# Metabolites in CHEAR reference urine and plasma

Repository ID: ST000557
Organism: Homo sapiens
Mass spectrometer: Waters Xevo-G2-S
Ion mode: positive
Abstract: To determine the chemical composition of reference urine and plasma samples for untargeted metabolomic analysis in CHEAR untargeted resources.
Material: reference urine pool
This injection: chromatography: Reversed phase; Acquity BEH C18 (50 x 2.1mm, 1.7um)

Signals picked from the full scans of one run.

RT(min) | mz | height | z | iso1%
0.14 | 280.104 | 1.5e2 | - | -
0.16 | 130.054 | 1.3e2 | - | -
0.17 | 200.027 | 3.4e2 | - | -
0.17 | 171.159 | 1.3e2 | - | -
0.21 | 255.962 | 1.8e2 | - | -
0.28 | 219.025 | 5.9e2 | - | -
0.36 | 117.058 | 7.0e2 | - | -
0.36 | 144.224 | 4.1e2 | - | -
0.36 | 144.215 | 3.5e2 | - | -
0.36 | 130.069 | 2.6e2 | - | -
0.38 | 146.062 | 3.4e2 | - | -
0.38 | 135.059 | 1.8e2 | - | -
0.40 | 135.069 | 2.4e2 | - | -
0.40 | 160.135 | 1.6e2 | - | -
0.42 | 145.081 | 2.7e2 | - | -
0.42 | 252.067 | 2.1e2 | - | -
0.43 | 398.013 | 1.3e2 | - | -
0.45 | 327.014 | 5.8e2 | - | -
0.45 | 236.150 | 2.5e2 | - | -
0.45 | 445.888 | 2.4e2 | - | -
0.45 | 390.996 | 2.2e2 | - | -
0.45 | 289.957 | 1.4e2 | - | -
0.45 | 329.029 | 1.4e2 | - | -
0.45 | 392.995 | 1.1e2 | - | -
0.47 | 118.089 | 5.9e2 | - | -
0.47 | 392.972 | 4.9e2 | - | -
0.47 | 397.985 | 2.6e2 | - | -
0.47 | 399.985 | 2.0e2 | - | -
0.47 | 319.974 | 1.9e2 | - | -
0.47 | 290.942 | 1.5e2 | - | -
0.47 | 97.075 | 1.4e2 | - | -
0.47 | 559.885 | 1.2e2 | - | -
0.48 | 279.958 | 4.8e2 | - | -
0.48 | 398.955 | 3.7e2 | - | -
0.48 | 393.964 | 3.6e2 | - | -
0.48 | 139.992 | 1.7e2 | - | -
0.48 | 333.005 | 1.5e2 | - | -
0.48 | 97.078 | 1.5e2 | - | -
0.48 | 396.976 | 1.2e2 | - | -
0.48 | 141.986 | 1.0e2 | - | -
